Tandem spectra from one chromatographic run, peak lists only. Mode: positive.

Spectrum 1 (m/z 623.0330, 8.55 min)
[323.1875, 17]
[325.2031, 18]
[331.9427, 10]
[339.1838, 16]
[393.9652, 14]
[413.9716, 10]
[415.9664, 8]
[455.9834, 11]
[475.9892, 15]
[477.9850, 27]
[540.0041, 77]
[541.0064, 9]
[558.0157, 23]
[623.0326, 100]

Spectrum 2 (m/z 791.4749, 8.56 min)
[104.0763, 5]
[184.0519, 98]
[515.2592, 18]
[516.2615, 5]
[517.2733, 15]
[518.2816, 5]
[731.5062, 7]
[788.5670, 4]
[789.5294, 7]
[791.4741, 100]

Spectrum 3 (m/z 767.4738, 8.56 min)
[184.0523, 100]
[185.0565, 5]
[325.2035, 4]
[767.4739, 22]

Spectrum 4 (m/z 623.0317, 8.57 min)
[323.1870, 16]
[325.2028, 15]
[331.9450, 9]
[339.1837, 21]
[393.9643, 16]
[413.9708, 9]
[415.9649, 11]
[455.9832, 11]
[475.9880, 13]
[477.9846, 30]
[540.0040, 72]
[558.0138, 22]
[621.3930, 8]
[623.0322, 100]

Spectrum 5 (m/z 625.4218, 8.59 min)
[309.2064, 5]
[323.1870, 5]
[325.2028, 10]
[339.1825, 8]
[477.9862, 5]
[540.0055, 14]
[558.0129, 4]
[622.0291, 100]
[623.0318, 21]
[623.4088, 11]
[625.4222, 23]

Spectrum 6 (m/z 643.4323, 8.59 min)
[260.2229, 14]
[325.2021, 24]
[339.1813, 37]
[341.1976, 39]
[343.2118, 18]
[355.1788, 13]
[357.1942, 19]
[359.2101, 18]
[498.4630, 22]
[516.4741, 29]
[517.4766, 13]
[640.4057, 15]
[641.4189, 78]
[643.4325, 100]

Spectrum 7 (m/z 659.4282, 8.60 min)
[262.2397, 33]
[323.1875, 22]
[325.2023, 19]
[339.1833, 25]
[341.1977, 32]
[355.1796, 39]
[356.1848, 27]
[357.1938, 41]
[516.4782, 38]
[534.4868, 40]
[535.4888, 21]
[656.4335, 21]
[657.4154, 100]
[659.4277, 87]

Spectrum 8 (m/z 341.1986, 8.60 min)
[111.9915, 12]
[133.0725, 4]
[154.0451, 6]
[168.0603, 4]
[169.0629, 4]
[210.1138, 5]
[257.2480, 4]
[322.2443, 100]
[323.2500, 33]
[339.1867, 19]
[341.1982, 70]

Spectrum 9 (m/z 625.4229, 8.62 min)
[309.2070, 8]
[323.1863, 7]
[325.2027, 11]
[339.1834, 9]
[477.9854, 6]
[540.0040, 13]
[558.0148, 5]
[622.0292, 100]
[623.0328, 23]
[623.4098, 14]
[625.4224, 25]

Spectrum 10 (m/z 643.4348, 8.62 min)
[325.2029, 18]
[327.2184, 11]
[339.1828, 32]
[341.1991, 35]
[343.2165, 13]
[355.1805, 13]
[357.1942, 18]
[359.2119, 13]
[498.4623, 15]
[516.4774, 21]
[517.4782, 10]
[640.4092, 17]
[641.4182, 88]
[643.4340, 100]

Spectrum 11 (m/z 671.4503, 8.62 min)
[325.2006, 2]
[339.1841, 2]
[341.1987, 2]
[353.2014, 2]
[355.1799, 18]
[356.1811, 5]
[373.1880, 4]
[415.2030, 7]
[416.2039, 2]
[611.4292, 13]
[612.4330, 5]
[627.4397, 2]
[669.4385, 5]
[671.4503, 100]

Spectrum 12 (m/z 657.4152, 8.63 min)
[262.2385, 64]
[263.2412, 8]
[296.2459, 16]
[341.1988, 7]
[355.1786, 11]
[356.1872, 9]
[357.1929, 10]
[498.4649, 7]
[516.4752, 82]
[517.4780, 22]
[534.4851, 100]
[535.4891, 23]
[655.4290, 13]
[657.4167, 26]

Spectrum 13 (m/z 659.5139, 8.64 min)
[262.2383, 71]
[263.2420, 13]
[296.2461, 17]
[350.2958, 7]
[355.1798, 7]
[357.1945, 8]
[486.4641, 8]
[498.4644, 7]
[516.4750, 88]
[517.4775, 32]
[534.4859, 100]
[535.4884, 36]
[536.4933, 7]
[657.4164, 18]

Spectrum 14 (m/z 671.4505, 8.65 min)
[339.1828, 5]
[340.1912, 2]
[355.1790, 21]
[356.1830, 6]
[357.1931, 3]
[369.1913, 3]
[373.1907, 4]
[415.2023, 8]
[609.4254, 3]
[611.4291, 16]
[612.4280, 4]
[668.4326, 2]
[669.4387, 12]
[671.4505, 100]

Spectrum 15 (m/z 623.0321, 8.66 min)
[323.1876, 22]
[325.2036, 14]
[339.1838, 18]
[393.9635, 15]
[413.9694, 10]
[415.9669, 13]
[455.9832, 14]
[475.9877, 15]
[477.9840, 24]
[540.0032, 77]
[541.0085, 9]
[558.0138, 20]
[621.3928, 10]
[623.0331, 100]

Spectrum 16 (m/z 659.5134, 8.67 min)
[262.2382, 72]
[263.2420, 15]
[296.2461, 19]
[350.2952, 7]
[357.1934, 7]
[486.4627, 8]
[498.4657, 6]
[516.4753, 83]
[517.4791, 34]
[518.4813, 7]
[534.4855, 100]
[535.4893, 37]
[536.4912, 6]
[657.4159, 14]

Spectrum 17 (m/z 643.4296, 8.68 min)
[325.2030, 25]
[326.2092, 7]
[339.1814, 25]
[341.1989, 38]
[342.1998, 9]
[343.2136, 19]
[357.1945, 13]
[359.2099, 10]
[516.4742, 9]
[518.4877, 7]
[576.4355, 10]
[640.4318, 17]
[641.4186, 81]
[643.4318, 100]

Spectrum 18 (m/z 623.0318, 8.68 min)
[323.1870, 19]
[325.2032, 14]
[339.1828, 25]
[393.9633, 17]
[413.9695, 11]
[415.9692, 8]
[455.9817, 15]
[475.9889, 17]
[477.9857, 28]
[540.0048, 78]
[541.0102, 9]
[558.0150, 30]
[621.3937, 9]
[623.0319, 100]

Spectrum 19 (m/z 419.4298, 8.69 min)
[93.0354, 1]
[109.0715, 1]
[119.0564, 1]
[123.0879, 1]
[142.0959, 1]
[147.0898, 1]
[293.2818, 11]
[294.2885, 2]
[349.3471, 7]
[350.3513, 2]
[363.3658, 9]
[364.3691, 3]
[417.2238, 1]
[419.4302, 100]

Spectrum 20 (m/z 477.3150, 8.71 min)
[125.0313, 14]
[153.0294, 54]
[154.0317, 10]
[165.0678, 55]
[166.0731, 11]
[171.0425, 39]
[220.1122, 8]
[305.1611, 17]
[365.1842, 21]
[366.1917, 6]
[417.2889, 16]
[475.3316, 28]
[475.4121, 6]
[477.3143, 100]

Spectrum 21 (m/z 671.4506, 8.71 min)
[325.2047, 8]
[338.3326, 16]
[339.1843, 9]
[341.1964, 9]
[355.1775, 15]
[357.1899, 7]
[369.1985, 9]
[371.1763, 7]
[415.2020, 10]
[609.4271, 11]
[611.4354, 15]
[668.4949, 7]
[669.4288, 22]
[671.4493, 100]

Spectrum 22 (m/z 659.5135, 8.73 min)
[262.2387, 73]
[263.2424, 17]
[296.2457, 20]
[325.2029, 14]
[355.1797, 10]
[357.1940, 9]
[369.1956, 18]
[429.2176, 9]
[516.4760, 94]
[517.4784, 35]
[534.4860, 100]
[535.4900, 40]
[536.4940, 9]
[657.4326, 98]

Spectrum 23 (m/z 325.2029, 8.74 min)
[83.0475, 4]
[123.0122, 9]
[133.0743, 4]
[147.0566, 4]
[195.0417, 3]
[249.1488, 4]
[265.0914, 9]
[269.1144, 4]
[282.3037, 5]
[323.1875, 14]
[325.2027, 100]

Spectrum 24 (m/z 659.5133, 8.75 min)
[262.2380, 70]
[263.2418, 17]
[296.2470, 19]
[325.2018, 12]
[341.1969, 8]
[355.1769, 13]
[357.1939, 9]
[486.4619, 8]
[516.4749, 84]
[517.4774, 27]
[534.4857, 100]
[535.4895, 39]
[536.4918, 8]
[657.4305, 50]

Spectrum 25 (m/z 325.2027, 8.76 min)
[97.0303, 3]
[107.0551, 3]
[149.1073, 3]
[156.9647, 3]
[221.1342, 3]
[265.0884, 7]
[323.1802, 15]
[325.2039, 100]

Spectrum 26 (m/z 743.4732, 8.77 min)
[184.0518, 44]
[185.0562, 3]
[309.2283, 3]
[313.2590, 3]
[489.2438, 2]
[491.2581, 13]
[492.2610, 3]
[493.2741, 12]
[494.2787, 3]
[495.2897, 2]
[739.4724, 2]
[740.4830, 11]
[741.4859, 5]
[743.4726, 100]

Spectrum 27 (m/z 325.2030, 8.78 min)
[107.0582, 4]
[131.0605, 3]
[185.1126, 4]
[193.0601, 6]
[233.8797, 6]
[251.8963, 4]
[282.3066, 5]
[284.2794, 5]
[323.1299, 5]
[323.1853, 17]
[325.2029, 100]

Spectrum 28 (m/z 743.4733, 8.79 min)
[184.0517, 100]
[185.0561, 5]
[740.4841, 24]
[741.4843, 8]
[741.5615, 5]
[743.4734, 28]

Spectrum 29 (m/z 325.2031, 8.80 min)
[95.0573, 6]
[123.0504, 4]
[193.0674, 4]
[235.1170, 3]
[267.1510, 3]
[283.3029, 5]
[323.1306, 6]
[323.1868, 24]
[325.2025, 100]

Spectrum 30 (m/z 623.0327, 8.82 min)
[323.1871, 23]
[325.2021, 16]
[339.1833, 24]
[341.1996, 11]
[393.9618, 18]
[413.9702, 11]
[415.9648, 11]
[455.9836, 12]
[475.9904, 20]
[477.9850, 33]
[540.0035, 86]
[541.0049, 9]
[558.0148, 30]
[623.0314, 100]

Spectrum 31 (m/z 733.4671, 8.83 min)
[184.0512, 4]
[213.1106, 1]
[321.3038, 1]
[329.1998, 2]
[357.1570, 2]
[369.1951, 21]
[370.1985, 5]
[371.2053, 1]
[387.2073, 2]
[429.2189, 10]
[430.2244, 2]
[673.4454, 5]
[674.4464, 3]
[733.4667, 100]

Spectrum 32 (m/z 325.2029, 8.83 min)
[85.0673, 5]
[95.0484, 4]
[107.0537, 4]
[135.0901, 5]
[164.1193, 4]
[186.8636, 4]
[193.0631, 7]
[210.8719, 4]
[237.0882, 5]
[282.3044, 4]
[316.1595, 4]
[323.1368, 5]
[323.1870, 17]
[325.2025, 100]

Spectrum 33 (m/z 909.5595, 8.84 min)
[104.0756, 1]
[313.2596, 1]
[314.2638, 1]
[653.3163, 2]
[654.3242, 1]
[659.3613, 6]
[660.3656, 2]
[661.3708, 1]
[747.5085, 1]
[748.5084, 1]
[851.5518, 1]
[909.5601, 100]

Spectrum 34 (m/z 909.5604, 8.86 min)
[104.0758, 1]
[132.0745, 1]
[313.2618, 1]
[314.2626, 1]
[497.3019, 1]
[653.3160, 3]
[654.3218, 1]
[659.3638, 7]
[660.3677, 2]
[661.3631, 1]
[747.5059, 1]
[851.5536, 1]
[909.5594, 100]

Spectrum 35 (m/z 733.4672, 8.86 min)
[184.0516, 7]
[321.3040, 4]
[325.2617, 1]
[329.2029, 2]
[361.2657, 3]
[369.1959, 18]
[370.1991, 4]
[387.2068, 2]
[429.2188, 8]
[430.2219, 3]
[673.4467, 4]
[674.4477, 3]
[731.5292, 1]
[733.4679, 100]

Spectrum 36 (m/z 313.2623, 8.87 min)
[69.0319, 92]
[95.0521, 72]
[105.0381, 67]
[107.0538, 70]
[109.0688, 60]
[145.0750, 100]
[156.0675, 54]
[159.0936, 76]
[161.0749, 47]
[170.0861, 43]
[173.1093, 62]
[177.0659, 69]
[187.1263, 55]
[211.1271, 49]

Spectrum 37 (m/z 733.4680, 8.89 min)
[184.0515, 19]
[285.1943, 4]
[321.3032, 14]
[322.3057, 3]
[325.2591, 4]
[361.2657, 6]
[369.1956, 21]
[370.2025, 4]
[429.2195, 12]
[549.4868, 6]
[550.4882, 3]
[673.4514, 3]
[731.5010, 5]
[733.4673, 100]

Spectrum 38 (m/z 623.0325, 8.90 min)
[262.2382, 15]
[323.1873, 15]
[325.2021, 14]
[339.1827, 29]
[393.9625, 13]
[415.9671, 11]
[455.9833, 14]
[475.9923, 17]
[477.9840, 28]
[540.0045, 82]
[541.0051, 9]
[558.0150, 26]
[621.3923, 15]
[623.0319, 100]

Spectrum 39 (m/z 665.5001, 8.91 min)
[129.9754, 15]
[147.9880, 80]
[300.2758, 11]
[538.5164, 48]
[539.5219, 16]
[540.4739, 80]
[541.4772, 34]
[542.4813, 7]
[558.4847, 89]
[559.4883, 31]
[560.4896, 7]
[662.4489, 7]
[663.4578, 7]
[665.4995, 100]

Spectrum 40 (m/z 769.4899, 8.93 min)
[184.0521, 100]
[185.0553, 5]
[493.2726, 8]
[517.2735, 10]
[769.4888, 69]

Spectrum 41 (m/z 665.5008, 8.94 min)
[129.9752, 17]
[147.9883, 79]
[300.2775, 9]
[329.1035, 12]
[357.0996, 9]
[389.1258, 9]
[538.5162, 37]
[539.5190, 11]
[540.4724, 83]
[541.4767, 34]
[558.4838, 92]
[559.4877, 36]
[560.4897, 6]
[665.5002, 100]

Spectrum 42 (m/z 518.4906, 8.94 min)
[79.0187, 7]
[81.0349, 5]
[95.0538, 8]
[109.0702, 6]
[256.2504, 7]
[262.2371, 21]
[263.2424, 6]
[280.2502, 49]
[281.2538, 13]
[334.2994, 8]
[500.4793, 100]
[501.4829, 47]
[502.4892, 7]
[518.4888, 39]

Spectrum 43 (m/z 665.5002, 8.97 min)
[129.9751, 16]
[147.9883, 85]
[300.2776, 9]
[538.5182, 33]
[539.5217, 16]
[540.4741, 90]
[541.4773, 34]
[542.4793, 5]
[558.4849, 90]
[559.4860, 38]
[560.4909, 7]
[662.4493, 4]
[663.4605, 8]
[665.5004, 100]

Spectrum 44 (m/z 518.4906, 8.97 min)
[81.0362, 7]
[83.0512, 6]
[95.0535, 10]
[109.0694, 6]
[133.0736, 7]
[256.2484, 6]
[262.2388, 25]
[280.2505, 56]
[281.2537, 11]
[334.2993, 9]
[500.4783, 100]
[501.4815, 41]
[502.4864, 6]
[518.4883, 52]

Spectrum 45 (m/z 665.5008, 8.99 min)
[129.9750, 17]
[147.9883, 94]
[300.2780, 11]
[538.5174, 39]
[539.5194, 14]
[540.4736, 84]
[541.4767, 34]
[542.4798, 6]
[558.4840, 100]
[559.4880, 41]
[560.4927, 8]
[662.4528, 5]
[663.4621, 8]
[665.5000, 97]

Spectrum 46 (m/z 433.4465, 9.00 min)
[293.2820, 8]
[294.2836, 3]
[363.3650, 16]
[364.3676, 4]
[433.4464, 100]

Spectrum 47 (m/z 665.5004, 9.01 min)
[129.9750, 16]
[147.9883, 94]
[300.2780, 9]
[538.5173, 40]
[539.5222, 14]
[540.4724, 87]
[541.4766, 33]
[542.4786, 6]
[558.4841, 98]
[559.4881, 39]
[560.4909, 9]
[662.4552, 5]
[663.4582, 7]
[665.5002, 100]

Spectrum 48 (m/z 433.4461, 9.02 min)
[293.2831, 9]
[294.2871, 2]
[363.3661, 16]
[364.3677, 4]
[433.4459, 100]

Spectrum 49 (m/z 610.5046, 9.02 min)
[84.9944, 15]
[95.0529, 6]
[109.0709, 5]
[144.0761, 6]
[193.1375, 11]
[295.1783, 35]
[323.1876, 13]
[325.2034, 17]
[339.1834, 6]
[355.1796, 11]
[357.1963, 6]
[607.4125, 10]
[608.4171, 10]
[610.5044, 100]

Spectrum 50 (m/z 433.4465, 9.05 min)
[293.2825, 8]
[294.2850, 1]
[363.3654, 17]
[364.3684, 4]
[433.4459, 100]

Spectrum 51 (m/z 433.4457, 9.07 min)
[293.2836, 10]
[294.2861, 2]
[363.3647, 21]
[364.3669, 6]
[365.3743, 1]
[433.4458, 100]

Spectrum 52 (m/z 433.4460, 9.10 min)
[293.2837, 7]
[294.2841, 1]
[363.3649, 14]
[364.3670, 4]
[433.4461, 100]

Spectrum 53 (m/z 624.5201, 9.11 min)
[477.9836, 4]
[540.0034, 13]
[622.0293, 100]
[624.5200, 19]

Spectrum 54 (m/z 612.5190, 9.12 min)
[84.9943, 26]
[95.0530, 6]
[144.0757, 6]
[157.0253, 6]
[267.1443, 9]
[295.1788, 11]
[297.1930, 24]
[298.1977, 7]
[325.2029, 40]
[326.2074, 10]
[609.4261, 29]
[610.4297, 20]
[610.5046, 58]
[612.5196, 100]

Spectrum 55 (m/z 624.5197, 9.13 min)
[477.9860, 5]
[540.0045, 11]
[558.0146, 4]
[622.0286, 100]
[624.5196, 23]

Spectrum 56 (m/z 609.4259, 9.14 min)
[84.9942, 22]
[144.0755, 6]
[177.1419, 6]
[267.1441, 10]
[295.1779, 8]
[297.1938, 21]
[307.1906, 7]
[323.1881, 10]
[325.2029, 100]
[326.2072, 22]
[339.1822, 7]
[517.2567, 13]
[607.4149, 9]
[609.4259, 66]

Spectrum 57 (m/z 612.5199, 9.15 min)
[84.9943, 21]
[144.0765, 5]
[177.1416, 5]
[195.1546, 7]
[267.1445, 8]
[297.1937, 23]
[298.1979, 5]
[325.2027, 41]
[326.2074, 11]
[339.1842, 6]
[609.4264, 24]
[610.4312, 17]
[610.5038, 36]
[612.5192, 100]

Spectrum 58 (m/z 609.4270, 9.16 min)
[84.9944, 52]
[177.1421, 18]
[195.1537, 14]
[257.2309, 13]
[267.1446, 23]
[295.1775, 19]
[297.1934, 55]
[323.1873, 25]
[325.2028, 100]
[326.2082, 22]
[339.1821, 30]
[355.1794, 15]
[607.4138, 19]
[609.4254, 97]

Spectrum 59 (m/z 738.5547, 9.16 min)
[95.0534, 17]
[184.0521, 25]
[243.1942, 28]
[260.2226, 100]
[278.2335, 27]
[280.2497, 59]
[361.2642, 22]
[376.3098, 28]
[394.3235, 15]
[510.4667, 19]
[522.4655, 20]
[540.4747, 33]
[558.4845, 29]
[736.5366, 24]

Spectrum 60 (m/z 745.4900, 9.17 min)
[184.0518, 100]
[185.0549, 4]
[493.2730, 14]
[742.5267, 4]
[745.4888, 79]

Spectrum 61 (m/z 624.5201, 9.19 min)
[341.1992, 5]
[477.9850, 5]
[540.0035, 12]
[558.0159, 4]
[622.0288, 100]
[624.5206, 23]

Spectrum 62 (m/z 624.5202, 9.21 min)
[325.2032, 4]
[341.1984, 6]
[477.9849, 5]
[540.0045, 12]
[558.0145, 5]
[622.0288, 100]
[624.5203, 28]

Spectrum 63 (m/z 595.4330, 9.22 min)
[213.0561, 4]
[339.1837, 19]
[340.1842, 7]
[341.1990, 13]
[343.2149, 5]
[533.3732, 3]
[592.4044, 47]
[592.4930, 4]
[592.6677, 6]
[593.4135, 67]
[595.4314, 100]

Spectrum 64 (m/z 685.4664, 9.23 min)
[213.1084, 1]
[297.1731, 1]
[315.1846, 1]
[329.1996, 1]
[369.1957, 18]
[370.1991, 4]
[371.2026, 1]
[387.2079, 3]
[429.2188, 9]
[430.2228, 3]
[625.4447, 5]
[626.4458, 2]
[682.5987, 1]
[685.4671, 100]

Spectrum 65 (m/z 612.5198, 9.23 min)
[84.9944, 17]
[144.0760, 4]
[157.0254, 3]
[177.1418, 6]
[195.1544, 7]
[257.2324, 4]
[267.1445, 5]
[297.1936, 23]
[298.1983, 4]
[357.1936, 5]
[609.4259, 8]
[610.4296, 6]
[610.5043, 20]
[612.5196, 100]

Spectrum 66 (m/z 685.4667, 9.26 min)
[213.1093, 1]
[297.1730, 1]
[329.2006, 2]
[369.1954, 20]
[370.1988, 5]
[387.2065, 3]
[429.2190, 10]
[430.2217, 3]
[625.4440, 6]
[626.4466, 2]
[685.4668, 100]

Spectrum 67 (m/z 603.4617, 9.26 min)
[169.0785, 44]
[171.0940, 27]
[195.0961, 48]
[197.0760, 83]
[213.1085, 84]
[223.0938, 25]
[253.1427, 31]
[279.1604, 89]
[297.1726, 88]
[311.1884, 44]
[329.2009, 100]
[330.2035, 27]
[347.2119, 27]
[601.4415, 25]

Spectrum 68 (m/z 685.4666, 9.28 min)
[187.0901, 1]
[213.1090, 1]
[297.1743, 1]
[329.2010, 1]
[369.1953, 21]
[370.1993, 4]
[371.2047, 1]
[387.2068, 2]
[429.2186, 9]
[430.2220, 2]
[625.4447, 6]
[626.4482, 2]
[685.4664, 100]

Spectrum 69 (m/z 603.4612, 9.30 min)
[169.0784, 39]
[171.0933, 34]
[195.0962, 49]
[197.0755, 94]
[213.1086, 100]
[253.1430, 34]
[279.1607, 84]
[297.1731, 100]
[311.1896, 42]
[329.1999, 97]
[330.2030, 28]
[347.2123, 31]
[600.4647, 37]
[601.4435, 93]

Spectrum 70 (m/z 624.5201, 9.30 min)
[540.0043, 12]
[622.0285, 100]
[624.5203, 27]

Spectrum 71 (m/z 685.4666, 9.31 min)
[213.1087, 1]
[297.1743, 1]
[329.2016, 1]
[343.1783, 1]
[350.2951, 1]
[369.1954, 20]
[370.1989, 5]
[371.2047, 1]
[387.2079, 3]
[429.2193, 11]
[430.2227, 3]
[625.4432, 6]
[626.4471, 3]
[685.4663, 100]

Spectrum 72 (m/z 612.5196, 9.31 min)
[84.9942, 17]
[144.0766, 4]
[177.1416, 6]
[195.1541, 7]
[239.2210, 4]
[257.2319, 3]
[297.1937, 24]
[298.1966, 5]
[325.2028, 3]
[355.1792, 5]
[609.4246, 7]
[610.4293, 5]
[610.5038, 8]
[612.5200, 100]

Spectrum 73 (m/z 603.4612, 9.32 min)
[169.0797, 20]
[197.0760, 43]
[207.0451, 19]
[213.1097, 29]
[225.0577, 62]
[279.1615, 19]
[297.1693, 25]
[329.1996, 36]
[433.2524, 23]
[493.2737, 39]
[545.3796, 50]
[600.4658, 57]
[601.4396, 100]
[601.4684, 96]

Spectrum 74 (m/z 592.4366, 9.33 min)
[177.0887, 4]
[272.1847, 21]
[273.1884, 4]
[274.1999, 4]
[336.1868, 27]
[337.1809, 6]
[339.1829, 17]
[341.1985, 4]
[528.4362, 71]
[529.4398, 25]
[530.4420, 5]
[589.4460, 6]
[589.4680, 6]
[592.4365, 100]

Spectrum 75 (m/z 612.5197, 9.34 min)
[84.9943, 19]
[144.0762, 4]
[177.1419, 6]
[195.1538, 8]
[257.2319, 4]
[297.1934, 26]
[298.1974, 5]
[353.1619, 4]
[355.1788, 6]
[357.1930, 4]
[609.4243, 8]
[610.4277, 6]
[610.5044, 6]
[612.5195, 100]

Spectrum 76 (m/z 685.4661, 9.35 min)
[350.2963, 6]
[369.1960, 13]
[370.1989, 3]
[383.2125, 4]
[414.3009, 2]
[429.2183, 19]
[430.2206, 6]
[625.4403, 4]
[626.4459, 3]
[628.4512, 3]
[682.5074, 3]
[682.5983, 4]
[683.4922, 6]
[685.4662, 100]

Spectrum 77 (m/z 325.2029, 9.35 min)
[102.9887, 5]
[117.0393, 5]
[123.0136, 7]
[123.0540, 5]
[131.0565, 5]
[145.0758, 5]
[158.9714, 5]
[230.8809, 5]
[237.0988, 5]
[265.0984, 6]
[277.1277, 6]
[283.3058, 5]
[323.1954, 19]
[325.2018, 100]

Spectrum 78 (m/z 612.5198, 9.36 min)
[84.9943, 20]
[144.0761, 4]
[177.1422, 6]
[195.1543, 8]
[257.2319, 4]
[297.1936, 25]
[298.1970, 5]
[323.1870, 4]
[325.2035, 5]
[357.1962, 4]
[609.4255, 9]
[610.4294, 7]
[610.5032, 5]
[612.5193, 100]

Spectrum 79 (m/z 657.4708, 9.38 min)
[276.2539, 16]
[323.1880, 15]
[334.3015, 13]
[341.1994, 85]
[342.2025, 18]
[356.3433, 10]
[514.4964, 30]
[532.5070, 31]
[533.5073, 12]
[597.4474, 100]
[598.4509, 41]
[599.4587, 14]
[655.4547, 58]
[657.4696, 68]

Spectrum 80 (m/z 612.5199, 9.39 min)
[84.9939, 17]
[144.0763, 4]
[177.1420, 6]
[195.1543, 7]
[239.2202, 4]
[257.2331, 5]
[297.1937, 23]
[298.1976, 5]
[325.2030, 5]
[357.1942, 3]
[609.4253, 7]
[610.4276, 6]
[610.5034, 5]
[612.5198, 100]

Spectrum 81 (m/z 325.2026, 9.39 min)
[69.0325, 6]
[105.0380, 5]
[107.0568, 6]
[111.0525, 5]
[121.0343, 5]
[131.0584, 5]
[145.0732, 7]
[186.1984, 5]
[209.0578, 6]
[279.0662, 5]
[282.3048, 8]
[323.1379, 7]
[323.1924, 15]
[325.2026, 100]

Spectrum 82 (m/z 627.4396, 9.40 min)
[323.1873, 8]
[325.2034, 14]
[326.2063, 3]
[327.2166, 4]
[339.1818, 4]
[341.1986, 11]
[343.2151, 5]
[373.2268, 9]
[624.0361, 4]
[624.4178, 3]
[624.5195, 24]
[625.4259, 35]
[625.5227, 13]
[627.4389, 100]

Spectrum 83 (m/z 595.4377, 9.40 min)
[121.0735, 3]
[313.1880, 3]
[325.2031, 2]
[337.1665, 5]
[339.1842, 21]
[340.1873, 3]
[341.1995, 20]
[342.2016, 3]
[343.2154, 6]
[592.4314, 7]
[592.6774, 5]
[593.4199, 23]
[593.6813, 2]
[595.4427, 100]

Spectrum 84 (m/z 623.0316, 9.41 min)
[323.1881, 10]
[325.2034, 10]
[339.1826, 9]
[341.1985, 12]
[393.9646, 17]
[413.9692, 13]
[415.9665, 12]
[455.9820, 15]
[475.9882, 18]
[477.9865, 30]
[540.0037, 83]
[541.0084, 9]
[558.0153, 30]
[623.0311, 100]

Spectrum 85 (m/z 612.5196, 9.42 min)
[84.9943, 21]
[177.1416, 6]
[195.1544, 7]
[257.2328, 4]
[297.1939, 26]
[298.1965, 5]
[323.1883, 6]
[325.2028, 5]
[355.1786, 6]
[497.3947, 4]
[609.4245, 11]
[610.4310, 8]
[610.5042, 5]
[612.5198, 100]

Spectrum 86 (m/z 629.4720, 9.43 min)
[323.1877, 6]
[325.2042, 12]
[326.2076, 3]
[327.2175, 4]
[341.1989, 5]
[343.2145, 5]
[371.2088, 3]
[373.2262, 31]
[374.2297, 6]
[626.4286, 13]
[626.5286, 3]
[627.4404, 60]
[629.4727, 100]

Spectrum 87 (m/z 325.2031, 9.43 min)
[105.0350, 4]
[135.0501, 5]
[147.0922, 5]
[155.1005, 4]
[177.0666, 4]
[193.0615, 6]
[228.8768, 4]
[261.8827, 5]
[267.1089, 7]
[282.2994, 10]
[323.1017, 5]
[323.1383, 5]
[323.1874, 16]
[325.2041, 100]

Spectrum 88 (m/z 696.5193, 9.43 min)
[97.0679, 4]
[147.0920, 4]
[151.0504, 4]
[319.1813, 10]
[320.1398, 7]
[381.2307, 5]
[438.2537, 8]
[440.2736, 31]
[441.2786, 7]
[629.4778, 7]
[639.4559, 5]
[693.4736, 12]
[694.5070, 15]
[696.5187, 100]

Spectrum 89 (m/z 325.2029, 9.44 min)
[90.9433, 5]
[105.0392, 8]
[119.0548, 5]
[133.0748, 9]
[149.0698, 6]
[183.0990, 5]
[233.8889, 5]
[235.8802, 6]
[261.8887, 7]
[265.0952, 7]
[282.3021, 5]
[323.1310, 12]
[323.1893, 17]
[325.2025, 100]

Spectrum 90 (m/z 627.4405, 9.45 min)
[323.1875, 9]
[325.2028, 12]
[327.2186, 8]
[339.1825, 6]
[341.1984, 14]
[343.2147, 8]
[371.2097, 6]
[373.2266, 11]
[624.0330, 5]
[624.4196, 4]
[624.5209, 20]
[625.4258, 38]
[625.5200, 10]
[627.4402, 100]

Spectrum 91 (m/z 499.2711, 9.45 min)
[97.0327, 4]
[109.0364, 6]
[121.0735, 5]
[137.0296, 5]
[181.0266, 21]
[181.0632, 5]
[497.2762, 5]
[497.3930, 100]
[499.2705, 87]

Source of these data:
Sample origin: Sarcophyton glaucum
MS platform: maXis
Sample: strain: S. glaucum clade F; latitude and longitude as deposited: 7.27 N, 134.53 E; extract: dichloromethane-methanol (1:1); material: soft coral crude extract; method: C18 reverse phase, ESI positive, maXis; setting: Short Drop-Off
Study: Sarcophyton coral samples from Palau
Repository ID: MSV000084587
